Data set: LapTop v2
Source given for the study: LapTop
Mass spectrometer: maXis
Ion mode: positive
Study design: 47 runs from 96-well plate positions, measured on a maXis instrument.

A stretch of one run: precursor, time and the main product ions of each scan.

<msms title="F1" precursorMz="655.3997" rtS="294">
<masses>107.0834 109.1001 125.0954 135.0387 145.0988 173.1308 184.0752 207.1394 211.0925 227.1286 265.1378 292.0799 293.1718 339.2110 339.6620 349.1682 379.2008 383.7810 409.2056 415.2538 417.2156 423.2400 437.2210 437.2996 438.2175 465.2724 467.1891 467.2255 468.2158 469.2607 594.3386 609.3272 652.3369 652.4227 653.3522 653.4310</masses>
<heights>27.6 29.6 33.7 21.2 21.5 23.9 28.6 24.6 66.3 33.0 27.6 21.5 22.9 30.0 23.2 27.6 25.6 22.2 28.3 23.6 23.2 27.6 43.1 23.2 25.2 22.6 21.9 77.8 25.6 23.2 21.5 30.3 29.6 23.6 100.0 21.5</heights>
</msms>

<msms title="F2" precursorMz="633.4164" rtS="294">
<masses>97.0984 107.0839 109.1008 125.0956 149.1006 153.0902 163.1135 171.1022 191.1022 227.1277 245.1380 251.1265 267.1592 281.0859 333.1643 335.1818 351.2037 375.2123 391.2469 393.2267 397.2198 399.2358 400.2455 407.2459 415.2302 427.2369 428.2354 445.2487 477.2681 493.3029 519.3365 520.2958 569.3364 575.3143 615.3346 631.3411</masses>
<heights>16.3 25.6 16.1 16.7 15.4 19.6 15.2 46.5 14.4 100.0 29.0 15.2 17.7 15.2 16.5 15.6 20.0 14.4 16.5 15.2 21.4 16.1 32.1 15.8 29.0 16.9 21.2 37.1 15.0 15.2 17.5 15.6 24.4 18.3 15.4 29.2</heights>
</msms>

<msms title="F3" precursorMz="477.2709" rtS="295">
<masses>99.0440 105.0675 110.9512 117.0721 121.0645 125.0977 133.0830 165.1273 191.0690 205.1209 209.1089 224.1673 239.1265 261.1469 263.1655 283.1482 289.1730 317.1722 318.1708 319.2104 333.1771 334.1844 336.2326 361.2047 363.3054 383.2157 389.2046 405.1976 406.2020 417.2564 419.2363 433.2353 433.2843 435.3155 475.2925 477.2753</masses>
<heights>9.4 12.0 6.8 5.5 6.3 6.3 5.5 5.6 5.8 9.0 5.7 15.0 6.1 6.2 7.2 6.0 8.8 17.2 5.7 6.1 29.6 8.3 7.2 5.9 5.6 7.7 8.4 100.0 24.3 6.7 6.3 7.3 6.0 5.9 7.0 17.3</heights>
</msms>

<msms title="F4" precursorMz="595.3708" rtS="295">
<masses>92.0552 119.0860 151.0736 177.0901 203.1479 207.0999 209.0749 209.1435 221.1141 227.1287 233.0889 249.1122 249.1490 265.1747 267.1560 291.1581 294.1699 331.1508 335.1829 335.2379 353.1907 361.1898 363.2079 377.1910 379.2016 393.1894 407.2010 409.2157 423.2259 435.1938 477.2377 541.3634 579.3279 592.3459 593.1780 593.3226</masses>
<heights>22.4 30.7 35.6 31.1 23.1 51.9 67.8 23.5 26.5 33.7 23.5 31.1 60.6 28.4 27.6 23.1 23.5 22.4 29.5 26.5 43.6 25.0 31.1 38.3 29.5 41.3 25.4 70.5 30.7 34.1 26.1 23.5 22.4 38.3 24.2 100.0</heights>
</msms>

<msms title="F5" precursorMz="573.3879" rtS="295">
<masses>93.0687 105.0702 107.0863 123.0824 125.0952 131.0872 135.1202 153.0910 163.0716 171.1028 182.0981 211.1095 228.1292 249.1431 263.1306 267.0724 305.1489 317.1424 337.0929 347.2049 359.1796 363.2161 369.2194 375.1759 417.1808 419.2406 435.2262 447.2394 503.2674 504.2449 515.2443 517.3161 555.3177 570.3340 571.3170 571.3607</masses>
<heights>71.8 65.7 66.5 91.3 100.0 61.1 62.4 51.0 49.6 65.7 47.0 51.7 48.3 46.3 57.7 45.0 49.6 53.0 58.4 54.3 60.4 50.3 58.4 51.0 51.0 95.3 47.0 49.6 67.1 45.0 51.7 47.7 75.8 65.7 75.1 61.1</heights>
</msms>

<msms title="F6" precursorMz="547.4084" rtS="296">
<masses>97.1041 103.0537 107.0848 125.0960 133.1005 151.1092 153.0920 165.0907 171.0975 205.1396 217.1452 224.1236 227.1241 245.1411 251.1303 277.1815 307.1941 333.1707 342.2355 359.2382 369.2290 370.2318 375.2523 387.2372 387.2768 388.2403 431.2168 433.2818 436.2768 449.2399 487.3187 511.3319 512.3345 529.3347 530.3398 545.3331</masses>
<heights>27.2 17.7 30.0 49.3 22.4 21.6 24.7 21.8 37.8 18.8 27.2 20.7 19.9 45.1 20.2 19.6 23.5 37.5 17.1 35.8 29.1 17.7 24.7 80.1 31.1 19.3 24.9 23.8 19.6 35.0 23.8 23.0 18.5 32.8 25.2 100.0</heights>
</msms>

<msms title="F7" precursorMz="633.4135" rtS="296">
<masses>97.0650 105.0747 109.1026 125.0947 133.1021 153.1264 171.1049 217.1080 227.1265 245.1414 249.1143 291.1559 307.1472 319.1826 331.1820 333.2047 335.1830 363.2126 369.2240 397.1282 397.2138 403.2141 405.2162 407.2044 431.2351 435.2332 437.2617 443.2464 445.1895 461.2479 517.3272 519.2712 531.2828 575.3148 615.3470 631.3436</masses>
<heights>31.2 32.7 62.9 34.1 33.2 31.7 46.3 32.7 41.0 40.0 54.2 33.7 64.4 33.7 32.7 32.2 71.7 40.0 52.7 34.6 35.6 42.0 36.1 75.1 56.1 32.2 38.5 38.5 34.6 37.6 44.4 36.6 31.7 32.7 44.9 100.0</heights>
</msms>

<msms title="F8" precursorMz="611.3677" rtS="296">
<masses>107.0846 125.0971 135.0822 145.0991 153.0878 157.0872 165.0896 171.1026 193.0808 197.0791 211.0600 211.0920 212.0963 213.1140 227.0564 227.1308 228.1333 267.1572 351.1747 365.1819 383.1942 401.2227 402.2201 423.1982 424.2009 425.2042 425.2302 437.2155 438.2132 441.2162 449.2395 453.2233 590.3655 609.2714 609.3232 609.3812</masses>
<heights>16.4 19.8 11.1 8.1 13.1 11.8 7.2 20.6 7.3 19.3 7.9 35.0 7.6 11.5 8.6 19.3 7.8 6.7 8.0 6.9 6.7 9.2 7.3 100.0 33.0 11.3 7.3 65.9 20.1 9.6 7.6 8.2 7.2 8.3 8.4 11.3</heights>
</msms>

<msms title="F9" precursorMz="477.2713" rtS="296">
<masses>45.9639 121.0630 133.0668 139.0062 165.0377 173.0624 173.1306 175.1142 176.0892 187.0878 187.1459 195.1254 243.1529 245.1321 251.1259 263.1759 277.1320 278.1359 290.1505 293.1608 301.1339 301.1787 317.1728 333.1787 334.1848 351.2029 389.0141 389.2103 405.1996 406.2021 433.2338 458.2823 459.2697 474.2766 475.2647 475.2979</masses>
<heights>9.2 13.3 8.1 8.1 8.3 10.1 11.6 8.1 8.6 9.6 8.7 9.5 9.0 11.6 8.4 10.5 10.8 12.6 8.6 15.7 8.1 8.3 11.9 23.8 10.2 8.3 8.9 16.0 100.0 36.1 17.6 9.0 11.9 10.5 22.6 23.3</heights>
</msms>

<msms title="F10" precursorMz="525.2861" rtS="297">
<masses>91.0695 95.9806 123.1144 129.9949 135.0514 137.0973 149.0970 155.0888 161.0942 163.0722 172.1219 177.0510 190.1520 195.1059 221.1518 227.1294 253.1070 266.1792 275.1416 279.1849 294.1492 295.0741 307.1855 367.1814 379.1728 379.2070 381.1827 384.2049 393.3364 415.2128 453.2022 456.2227 468.3364 523.2786 523.3222 523.3562</masses>
<heights>43.6 54.0 42.1 44.5 43.6 78.6 52.4 58.7 83.3 77.0 68.3 41.3 43.6 42.9 56.4 48.4 41.3 42.1 42.1 44.5 42.1 52.4 49.2 50.8 46.8 55.5 52.4 57.1 45.2 47.6 53.2 42.9 42.1 55.5 100.0 41.3</heights>
</msms>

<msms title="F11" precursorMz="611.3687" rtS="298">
<masses>97.0993 107.0844 111.0829 125.0972 135.0877 139.0744 140.0752 151.0739 157.0833 167.1060 171.1007 193.0782 197.0784 209.0803 211.0944 211.1528 212.0931 213.1124 214.1238 227.0592 227.1263 228.1349 265.1339 349.1580 397.2153 401.2144 423.1978 424.2062 425.2035 437.2160 438.2132 439.2163 495.2735 608.3403 609.3065 609.3600</masses>
<heights>12.7 12.8 15.6 26.4 8.3 7.7 9.0 8.3 8.8 8.2 26.9 9.1 31.8 9.7 26.1 9.0 9.3 14.1 7.8 8.7 21.1 8.6 10.4 7.7 8.1 20.1 100.0 40.2 14.3 52.5 11.4 9.3 8.4 8.0 14.2 22.6</heights>
</msms>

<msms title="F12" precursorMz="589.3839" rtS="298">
<masses>97.0999 107.0848 111.0794 117.0678 125.0965 126.0983 131.0856 135.0802 139.0757 153.0915 157.0861 171.1017 172.1080 213.1124 214.1131 227.1277 228.1336 241.1367 245.1371 261.1226 365.1938 383.2069 384.2066 397.2239 401.2199 402.2196 415.2317 416.2403 535.2900 536.3008 553.3005 571.3113 572.3169 586.3463 587.3374 587.3442</masses>
<heights>8.4 14.5 16.0 7.2 50.5 9.3 7.0 10.4 25.9 38.3 28.7 48.2 9.9 42.3 9.7 100.0 21.5 6.8 13.4 7.9 13.2 48.4 14.5 30.9 38.3 10.1 32.2 7.6 9.7 10.1 27.0 9.0 6.6 7.2 7.6 14.5</heights>
</msms>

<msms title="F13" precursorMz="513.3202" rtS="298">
<masses>135.8547 149.1301 153.0872 156.1135 183.1435 184.0695 199.0219 227.0597 233.1073 235.1154 237.1076 237.1808 238.1007 247.1322 265.0518 268.1558 269.1705 278.1298 291.1629 307.1652 315.1238 319.1885 325.0566 327.1989 334.1940 340.1971 361.2004 369.2259 370.2298 375.1950 401.2483 441.2449 442.2448 445.2284 511.2403 511.2826</masses>
<heights>16.9 17.9 27.0 16.9 19.2 25.0 17.2 17.2 17.5 17.5 24.4 16.9 16.9 17.5 18.2 25.7 18.5 20.1 16.9 17.9 16.9 21.4 16.9 22.1 16.9 18.8 19.2 47.7 20.1 24.7 20.8 100.0 26.3 16.9 17.2 28.3</heights>
</msms>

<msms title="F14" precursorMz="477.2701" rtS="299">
<masses>47.9844 78.1067 109.1032 135.0795 145.0972 149.0594 149.0986 159.1169 166.0614 173.1334 205.1242 219.1328 221.7960 224.1619 230.8238 242.2148 263.1324 267.1726 317.1809 319.1948 333.1726 333.2388 334.1767 361.2039 379.1792 383.2173 389.2033 405.1447 405.1997 406.2046 407.2008 433.2368 433.2877 434.2342 475.2654 475.2973</masses>
<heights>6.2 5.4 6.0 7.7 11.4 7.5 7.6 7.9 5.6 5.9 5.6 5.5 6.1 10.7 5.9 5.6 5.9 5.8 9.4 6.2 14.4 6.2 7.1 7.1 16.2 6.5 9.8 5.6 100.0 28.5 6.3 30.7 5.8 10.5 19.1 10.7</heights>
</msms>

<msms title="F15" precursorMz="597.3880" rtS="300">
<masses>95.0859 105.0709 121.0646 123.0802 124.0917 125.0951 135.0803 143.1121 147.0776 163.1087 171.1023 175.0752 183.1013 207.1755 211.0938 227.1277 229.0868 251.1261 337.1414 351.2169 379.2093 387.2374 389.2244 395.2070 397.2198 409.2179 410.2201 413.2141 415.2288 437.2154 438.2203 439.2330 451.2379 583.3070 594.3129 595.3425</masses>
<heights>10.1 13.0 8.7 16.6 9.8 26.5 10.2 9.0 9.8 12.0 31.5 10.7 13.2 8.7 37.6 63.7 8.8 9.1 11.0 9.1 14.5 36.9 8.8 11.4 10.1 82.0 23.0 18.6 12.5 42.2 18.0 11.3 9.0 12.7 12.3 100.0</heights>
</msms>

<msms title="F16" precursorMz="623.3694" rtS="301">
<masses>95.0848 123.0775 125.0974 163.1109 171.1046 181.8058 183.1122 207.1497 209.0776 209.1190 211.0956 225.1116 227.1268 247.0916 249.1041 260.1326 267.1134 267.1604 279.2031 289.1880 307.1617 351.1976 365.1338 365.1913 366.1273 399.2909 418.2337 435.1984 436.1966 437.2126 438.2173 609.3371 620.3118 620.3839 621.3296 621.3729</masses>
<heights>14.3 25.8 19.8 17.1 14.5 12.5 13.3 13.9 65.7 14.9 24.2 13.7 15.1 13.9 14.9 12.7 15.3 14.7 21.4 21.2 15.1 14.9 15.1 16.9 12.5 13.3 13.7 89.3 25.6 100.0 25.4 14.1 13.1 17.3 43.1 51.0</heights>
</msms>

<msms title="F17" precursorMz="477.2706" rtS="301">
<masses>123.0484 131.0860 135.1110 141.0489 147.0486 163.0778 163.1104 170.1322 171.1283 203.1821 207.1383 227.1417 237.1413 239.1513 267.1440 273.1348 299.1765 317.1831 321.1712 333.1815 379.1704 389.1967 390.2078 391.1513 405.1998 406.1959 425.2946 433.2428 447.2817 449.0836 461.2718 474.2543 475.2263 475.2668 475.3063 477.2757</masses>
<heights>10.0 9.5 14.5 9.6 10.8 10.6 18.4 9.3 9.3 8.8 14.0 8.8 8.8 9.1 9.3 13.6 10.0 15.1 9.3 26.2 9.3 12.5 9.8 9.0 100.0 14.5 10.5 16.4 10.3 10.3 10.5 15.9 12.0 36.9 29.6 24.9</heights>
</msms>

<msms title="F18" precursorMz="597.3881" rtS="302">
<masses>97.0986 105.0680 107.0856 125.0960 147.0767 151.1090 153.0885 159.0822 161.0965 165.0557 171.1020 181.0829 183.0975 193.0812 211.0933 214.1219 227.1292 242.1619 277.1666 279.1617 337.1558 351.2241 353.2321 377.1987 387.2413 391.2021 397.2194 409.2204 410.2188 416.2336 437.2141 438.2139 439.2236 483.2751 594.3284 595.3427</masses>
<heights>15.5 9.4 11.0 25.2 9.5 11.4 17.7 9.0 11.9 10.7 20.2 8.7 20.1 10.6 27.7 8.5 27.1 8.1 10.2 14.8 8.9 8.5 8.6 15.6 15.1 8.2 10.2 100.0 14.1 8.5 48.4 21.3 10.2 9.9 19.2 60.9</heights>
</msms>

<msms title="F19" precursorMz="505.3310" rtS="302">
<masses>93.0654 105.0694 111.0811 115.0028 117.0721 143.0848 145.1018 147.1185 151.0676 167.1061 175.1151 177.1279 189.0870 223.0888 248.1630 249.1441 251.1253 265.1452 291.1605 295.1530 316.7247 317.1724 318.1784 335.1578 350.1755 357.2083 363.2144 403.2461 421.2359 447.2736 487.2481 502.3188 503.2975 503.3311 503.4044 505.3333</masses>
<heights>9.8 9.6 23.7 8.9 9.6 9.4 10.1 15.7 9.8 8.9 13.9 9.4 9.1 13.4 9.3 9.9 12.1 19.2 9.1 8.9 9.6 100.0 22.4 16.7 9.8 9.3 12.6 11.1 9.9 10.1 10.1 10.3 95.7 64.9 10.1 66.2</heights>
</msms>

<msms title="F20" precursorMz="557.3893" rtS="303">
<masses>91.0540 131.0859 147.0775 157.0943 163.1141 167.1040 171.0980 172.1326 173.1297 189.1281 199.1488 213.1169 221.1535 227.1289 235.1335 245.1494 261.1062 275.1507 275.1991 277.1769 293.1817 293.2113 333.2057 335.1813 363.2132 369.2194 371.2093 377.2008 403.2181 419.2526 445.2509 457.2458 503.2911 541.3147 555.2408 555.3206</masses>
<heights>23.1 29.5 23.1 26.1 30.2 29.1 29.9 23.1 31.0 24.3 24.3 32.5 34.7 100.0 23.1 35.8 23.1 25.0 28.0 32.1 23.1 26.1 24.6 29.1 31.0 25.0 29.1 23.9 23.5 28.4 23.5 22.8 23.9 29.1 28.0 32.5</heights>
</msms>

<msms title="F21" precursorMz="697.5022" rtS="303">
<masses>107.0833 137.0602 145.1034 149.1321 163.1084 173.0973 178.0633 205.1156 217.1541 219.1001 237.1519 265.1487 268.1361 287.6850 293.1632 295.1667 295.2213 307.1701 307.1953 309.1931 349.1864 351.1751 367.2099 374.2495 381.1943 387.2213 449.2655 471.2615 509.2734 509.3219 515.2623 521.3046 594.3245 695.3775 695.4179 697.4939</masses>
<heights>54.7 59.4 47.1 63.5 54.7 58.2 48.8 41.2 48.2 66.5 40.6 37.7 37.1 41.2 36.5 45.9 40.0 54.7 47.7 42.4 54.1 42.9 56.5 41.8 41.2 40.0 42.9 42.4 46.5 100.0 42.9 36.5 38.2 68.2 94.1 70.0</heights>
</msms>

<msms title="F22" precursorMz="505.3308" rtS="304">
<masses>94.8929 105.0679 109.0645 109.9814 121.0689 143.0853 157.1071 170.1062 175.0433 183.1488 189.1308 191.0060 195.0562 200.1097 204.9460 213.0902 251.1267 259.0642 267.1740 277.0926 291.2044 317.1735 318.1740 319.1741 323.1812 344.6714 349.2144 391.2140 419.2726 445.2896 459.3187 487.2716 489.3347 502.3031 503.2956 503.3345</masses>
<heights>12.9 12.7 13.4 12.0 15.4 12.0 24.4 12.2 12.7 18.7 19.4 12.4 13.8 13.6 13.8 12.4 12.9 12.7 15.9 14.3 12.4 100.0 15.7 24.2 15.9 13.8 12.7 13.1 12.2 14.7 14.5 18.2 12.7 18.0 59.0 67.3</heights>
</msms>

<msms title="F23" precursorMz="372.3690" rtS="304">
<masses>86.9592 95.0867 123.0407 125.0616 127.0553 131.1038 134.0620 140.1105 143.0766 149.0447 151.0385 161.0592 163.0767 165.1682 193.0479 199.1348 205.1263 208.0665 208.0923 221.0057 227.0865 230.1503 239.0620 262.1975 263.0869 268.2653 269.1008 269.2640 270.9797 287.1962 311.1579 329.2032 342.1803 350.8643 357.2162 362.1882</masses>
<heights>9.8 18.8 11.5 9.6 10.3 11.5 11.5 10.3 10.5 14.6 15.3 9.8 10.5 9.6 11.9 10.0 10.7 10.9 10.3 11.1 10.0 10.9 9.8 10.5 11.1 100.0 9.8 32.8 10.0 11.7 9.8 10.9 10.7 11.1 11.3 10.3</heights>
</msms>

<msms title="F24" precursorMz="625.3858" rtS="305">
<masses>107.0831 125.0962 135.0784 171.1000 172.1026 211.0946 212.0979 227.1270 415.2324 416.2394 437.2146 438.2174 439.2171 623.3165</masses>
<heights>5.1 19.3 7.0 13.5 5.7 44.0 4.8 23.1 10.7 5.7 100.0 30.6 4.9 4.1</heights>
</msms>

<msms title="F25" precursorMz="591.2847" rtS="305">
<masses>115.0560 119.0799 122.0363 125.0935 128.0630 131.0502 133.0634 137.0589 138.0607 149.0952 153.0870 157.0656 159.1166 160.0552 161.0580 163.0732 165.0915 175.0756 176.0812 177.0547 188.0854 189.0899 193.1288 203.1056 205.0506 225.0921 227.1300 229.0459 247.0594 265.1389 277.1848 351.1707 377.1901 401.2269 407.2664 589.3313</masses>
<heights>21.0 14.8 13.3 21.0 15.1 14.3 13.3 100.0 12.9 16.1 13.3 14.0 15.0 31.9 28.7 15.3 15.6 32.6 17.0 15.6 13.4 20.2 16.5 42.4 79.5 12.9 20.8 12.9 50.6 13.3 14.3 12.8 14.5 19.5 12.9 25.2</heights>
</msms>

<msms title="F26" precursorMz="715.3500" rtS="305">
<masses>117.0333 137.0594 145.0289 149.0598 163.0764 177.0545 178.0574 715.3524</masses>
<heights>12.0 12.7 55.0 6.8 4.2 100.0 11.7 4.2</heights>
</msms>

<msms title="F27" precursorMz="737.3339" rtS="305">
<masses>80.9886 93.9441 107.0470 109.1051 125.0967 141.0204 145.0287 163.0994 177.0560 191.1044 207.1552 213.1250 220.1344 229.1325 231.1365 245.0810 265.1401 325.7198 397.2255 404.2462 419.2325 475.2674 506.2874 543.1948 561.3751 579.3099 663.3580 703.3981 717.3689 722.3881 733.4190 734.4483 734.4625 735.3555 735.4384 735.5174</masses>
<heights>43.7 46.7 45.9 42.9 48.9 43.7 57.1 55.5 69.7 64.5 48.2 55.5 54.1 42.9 44.5 45.2 43.7 50.4 47.4 62.2 52.6 49.6 56.3 64.5 44.5 47.4 48.2 55.5 60.8 50.4 47.4 57.1 72.6 100.0 77.1 66.6</heights>
</msms>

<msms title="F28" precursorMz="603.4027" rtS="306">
<masses>97.1012 107.0842 125.0967 135.0802 153.0904 171.1013 172.1020 189.1108 227.1282 228.1323 245.1388 379.2098 380.2165 397.2222 398.2267 415.2336 416.2340 549.3029 567.3158 568.3174 585.3257 586.3277 601.3576</masses>
<heights>15.7 13.5 41.9 9.2 26.2 50.2 12.1 5.9 100.0 15.1 9.2 16.5 7.6 50.3 17.0 47.5 13.9 5.8 9.4 6.8 14.2 4.1 6.9</heights>
</msms>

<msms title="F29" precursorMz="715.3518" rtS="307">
<masses>50.0193 111.0425 117.0362 119.0510 123.0818 131.0821 135.1152 137.0598 141.0722 145.0284 146.0311 149.0615 151.0747 163.0746 173.0963 175.0764 177.0548 178.0527 179.1066 189.0884 205.0473 227.1285 245.1422 247.0601 267.1856 312.0956 327.1637 353.0996 388.2238 390.1402 420.4356 437.2692 473.2547 497.2799 555.3129 713.3978</masses>
<heights>4.6 5.5 14.3 4.5 6.2 5.8 4.9 21.0 5.2 48.0 5.6 15.8 5.3 6.2 4.9 5.8 100.0 9.5 5.8 7.3 9.7 7.1 5.5 6.2 5.1 4.5 8.8 4.9 4.7 4.9 4.7 4.9 5.0 5.3 4.5 8.9</heights>
</msms>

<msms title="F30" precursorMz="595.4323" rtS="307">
<masses>107.0885 119.0945 123.0347 137.0582 171.1130 205.0474 206.0518 209.1126 223.0924 283.2004 309.1801 391.2521 392.2578 409.2674 410.2659 425.3158 435.2310 451.2866 452.2909 551.3782 552.3795 553.3824 593.3220 593.3694</masses>
<heights>4.8 4.6 4.6 6.0 5.1 4.7 4.6 4.7 4.6 9.4 6.4 6.8 5.6 13.2 5.2 7.6 4.9 8.2 6.2 100.0 37.7 9.2 6.1 8.6</heights>
</msms>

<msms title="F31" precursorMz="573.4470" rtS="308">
<masses>98.0937 100.1121 101.0980 119.1063 121.0994 126.0915 139.0765 143.1180 144.1236 153.0881 169.1232 175.1115 187.1065 191.1061 213.1132 227.1317 243.2062 245.1343 249.1474 261.2157 269.1895 277.1832 287.1971 288.1992 337.2038 345.2040 349.2099 405.2979 417.2234 429.3128 430.3054 455.2870 529.4015 530.4066 557.3143 571.3033</masses>
<heights>6.9 7.8 8.0 9.7 6.6 10.5 6.6 63.4 9.7 6.5 5.9 5.9 9.6 5.7 5.8 10.5 31.9 10.6 7.0 22.1 9.8 6.6 100.0 32.3 5.7 6.8 5.7 13.2 7.8 5.7 7.5 8.8 11.3 7.3 5.6 10.6</heights>
</msms>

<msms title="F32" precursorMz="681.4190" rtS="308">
<masses>59.0748 121.0741 123.0814 125.0951 127.1112 149.0955 167.0716 184.0709 197.0746 206.1203 211.0963 217.1205 227.1224 228.1328 267.1193 268.1270 273.1277 279.1118 308.1609 319.1903 337.2394 338.2371 359.2042 365.1871 420.2117 437.2155 438.2141 461.2498 493.2392 494.2413 495.2505 595.3620 621.3818 623.3513 679.3871 679.4450</masses>
<heights>18.8 19.4 17.3 25.4 24.9 18.5 29.8 90.8 17.9 24.9 32.1 17.6 25.7 23.7 50.9 26.0 18.2 17.6 23.4 17.9 23.4 23.4 22.3 34.7 22.0 52.3 20.2 31.8 100.0 17.9 33.5 19.9 24.0 25.4 42.5 26.9</heights>
</msms>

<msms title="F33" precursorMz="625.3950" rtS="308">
<masses>77.9801 97.1002 107.0880 125.0994 126.1016 147.0827 149.0930 151.1176 169.0987 171.1028 189.0853 195.0754 211.0941 227.1290 266.1402 281.1420 283.1512 289.1774 338.2444 363.1837 365.6854 415.2261 423.1889 435.2100 437.2136 438.2307 439.2323 441.2433 451.2325 466.2644 579.3589 607.3104 609.3384 621.3337 621.3665 623.3333</masses>
<heights>12.7 19.2 21.9 12.3 18.4 12.5 14.7 16.8 13.3 13.3 13.9 13.1 48.9 32.5 18.2 14.9 12.9 14.7 13.9 12.9 14.1 31.9 13.7 14.3 100.0 19.6 18.2 17.6 25.6 13.3 13.9 15.7 12.9 16.8 16.4 37.2</heights>
</msms>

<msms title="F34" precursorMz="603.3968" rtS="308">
<masses>107.0481 107.0867 123.0790 125.0592 125.0977 135.0826 139.1108 153.0903 171.1009 172.1070 191.1057 201.1498 205.1194 213.1093 227.1275 228.1320 245.1398 279.1634 305.1786 319.1486 345.1987 365.1328 379.2096 395.2119 395.2435 397.2221 398.2265 415.2325 416.2350 417.2281 418.2329 549.3077 567.3206 600.3546 601.2809 601.3636</masses>
<heights>12.9 12.9 10.5 12.9 27.1 16.8 11.8 23.0 40.6 10.5 11.5 10.8 11.9 9.6 100.0 9.4 16.3 9.1 10.0 10.0 9.3 12.0 21.2 10.2 9.7 47.7 10.9 33.7 15.9 19.1 9.4 16.2 14.4 9.6 10.2 32.0</heights>
</msms>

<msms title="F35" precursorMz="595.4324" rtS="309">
<masses>137.0619 163.1146 171.1028 279.1412 283.2007 309.1768 327.1837 367.2073 390.2153 391.2601 407.1898 409.2211 409.2677 425.3060 445.2354 451.2902 551.3771 551.6738 552.3771 553.3815 577.3369 592.3961 593.3362</masses>
<heights>4.8 4.7 11.5 4.8 6.2 8.2 4.2 4.4 4.2 5.9 4.4 6.4 18.3 15.2 4.2 22.5 100.0 4.2 35.2 8.7 4.1 4.1 10.3</heights>
</msms>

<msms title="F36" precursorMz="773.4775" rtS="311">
<masses>97.0983 117.0247 125.0958 157.1048 181.1186 187.1106 237.1627 253.1451 271.1502 277.1388 305.2040 325.1617 341.2038 363.6996 367.2235 381.1894 383.2127 384.2129 397.2173 399.2013 409.2246 413.1687 415.2258 417.2231 419.2377 447.1978 457.2317 458.2655 471.2225 475.2518 561.2789 567.3185 569.3326 770.4297 771.4100 771.4591</masses>
<heights>50.4 49.6 67.7 55.7 63.2 50.4 51.1 51.9 72.2 48.9 54.2 52.6 53.4 60.1 58.6 48.1 61.7 63.9 57.9 56.4 51.9 56.4 58.6 55.7 91.8 48.1 50.4 70.7 100.0 57.1 60.1 48.1 46.6 67.7 60.9 63.9</heights>
</msms>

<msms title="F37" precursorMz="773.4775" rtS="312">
<masses>105.0679 125.0964 135.0831 163.0790 167.1108 172.1054 175.1082 191.1086 213.1099 223.0886 227.1328 251.0769 263.1631 321.2241 325.1707 333.6521 343.1960 348.1353 361.2423 383.1903 393.2142 399.2023 407.7104 417.2101 438.2182 471.2243 555.3510 585.3419 603.6700 657.3577 659.3382 701.3745 702.3699 769.3818 771.3558 773.4799</masses>
<heights>33.0 52.8 43.4 28.8 38.2 30.7 26.9 38.2 40.1 29.7 40.6 42.5 26.9 28.3 32.6 26.9 28.8 30.2 27.8 53.3 58.5 37.8 28.3 92.5 47.7 100.0 32.1 29.7 29.7 30.7 26.9 87.8 36.8 27.4 59.0 64.7</heights>
</msms>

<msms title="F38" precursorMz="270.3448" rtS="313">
<masses>85.0577 91.0504 97.0982 109.0605 109.8770 110.9193 117.8520 133.1011 137.0693 143.0885 145.0992 151.1151 153.0130 153.0573 156.1703 158.0346 158.1891 159.1920 163.9842 174.8641 175.1561 182.0602 185.0885 190.0833 211.0598 211.1032 250.1386 265.8254 268.1519</masses>
<heights>12.8 14.1 13.1 14.7 10.0 12.2 7.8 14.1 10.0 10.0 13.4 10.0 12.8 15.3 11.6 11.9 100.0 11.9 7.8 15.3 9.4 15.6 10.3 15.0 15.0 7.5 11.2 10.9 9.7</heights>
</msms>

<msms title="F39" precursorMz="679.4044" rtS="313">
<masses>95.0845 99.0477 107.0838 109.0635 121.0619 122.1102 161.0991 163.0687 163.1068 165.1653 169.1023 171.0981 179.1056 184.0708 227.1295 228.1405 245.2280 263.2365 265.1040 270.3249 321.2225 339.1773 342.1655 342.3158 343.1956 347.1709 349.2058 364.2264 367.2050 375.2033 437.2146 447.3000 464.2690 491.2181 607.3296 677.3959</masses>
<heights>21.5 25.2 24.8 23.9 28.2 30.6 22.7 30.0 25.8 24.2 25.5 30.9 23.9 100.0 34.5 20.0 23.0 39.7 27.6 23.0 21.5 20.3 20.9 20.9 20.9 21.5 22.7 24.5 27.3 30.0 29.1 21.8 21.5 29.1 20.9 53.6</heights>
</msms>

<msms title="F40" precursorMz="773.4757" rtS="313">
<masses>99.0438 109.0697 119.0823 125.0962 153.0899 179.1074 190.1601 195.0975 207.1521 221.1206 227.1263 231.1676 269.1530 271.1226 271.1479 284.8751 325.1633 337.1698 377.2305 383.1932 399.2173 409.2108 417.2151 417.2491 437.2553 484.2495 497.2932 612.3286 701.3759 702.3774 703.3896 755.4312 769.4348 770.4224 771.4043 771.4608</masses>
<heights>36.0 43.8 50.0 45.5 48.9 38.8 41.0 42.1 39.9 40.4 63.5 46.1 34.3 43.8 51.1 34.8 43.2 52.8 38.8 43.2 43.8 34.3 71.9 40.4 36.5 35.4 39.9 39.3 100.0 50.0 56.7 51.7 51.7 43.2 65.7 50.0</heights>
</msms>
